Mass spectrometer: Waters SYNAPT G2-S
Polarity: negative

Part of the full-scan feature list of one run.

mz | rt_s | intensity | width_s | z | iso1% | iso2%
304.156 | 476 | 2.0e3 | 20 | - | - | -
499.211 | 476 | 1.8e3 | 86 | 2 | 48 | -
394.165 | 476 | 1.7e3 | 12 | - | - | -
347.183 | 476 | 1.2e3 | 28 | - | - | -
417.235 | 476 | 6.9e2 | 94 | - | - | -
224.001 | 476 | 2.7e2 | 60 | - | - | -
377.157 | 480 | 1.7e3 | 13 | - | - | -
379.206 | 480 | 1.5e3 | 17 | - | - | -
300.124 | 480 | 8.9e2 | 20 | - | - | -
439.156 | 480 | 8.1e2 | 32 | - | - | -
555.039 | 480 | 3.6e2 | 28 | - | - | -
793.348 | 480 | 2.5e2 | 28 | - | - | -
667.206 | 480 | 2.1e2 | 28 | - | - | -
480.122 | 485 | 3.3e3 | 17 | 1 | 22 | -
390.137 | 485 | 2.7e3 | 17 | - | - | -
464.097 | 485 | 2.4e3 | 20 | - | - | -
631.374 | 485 | 1.1e3 | 25 | 1 | 40 | -
341.152 | 485 | 9.8e2 | 13 | - | - | -
366.196 | 485 | 7.8e2 | 28 | - | - | -
438.265 | 485 | 4.3e2 | 118 | - | - | -
118.932 | 485 | 3.9e2 | 61 | - | - | -
524.294 | 485 | 3.8e2 | 69 | - | - | -
548.108 | 488 | 2.2e3 | 17 | 1 | 22 | -
373.161 | 488 | 1.7e3 | 17 | - | - | -
360.144 | 488 | 1.7e3 | 24 | - | - | -
616.095 | 488 | 1.3e3 | 17 | - | - | -
486.078 | 488 | 1.1e3 | 17 | - | - | -
402.107 | 488 | 9.4e2 | 17 | - | - | -
439.151 | 488 | 9.0e2 | 33 | - | - | -
415.169 | 488 | 7.8e2 | 32 | - | - | -
183.011 | 488 | 5.7e2 | 33 | - | - | -
484.269 | 488 | 4.4e2 | 40 | - | - | -
813.354 | 488 | 4.0e2 | 101 | - | - | -
152.996 | 488 | 3.8e2 | 129 | - | - | -
456.162 | 488 | 3.5e2 | 25 | - | - | -
249.111 | 493 | 2.8e3 | 20 | - | - | -
293.209 | 493 | 2.1e3 | 12 | - | - | -
343.245 | 493 | 1.5e3 | 15 | - | - | -
451.193 | 493 | 1.2e3 | 20 | - | - | -
594.278 | 493 | 6.6e2 | 32 | - | - | -
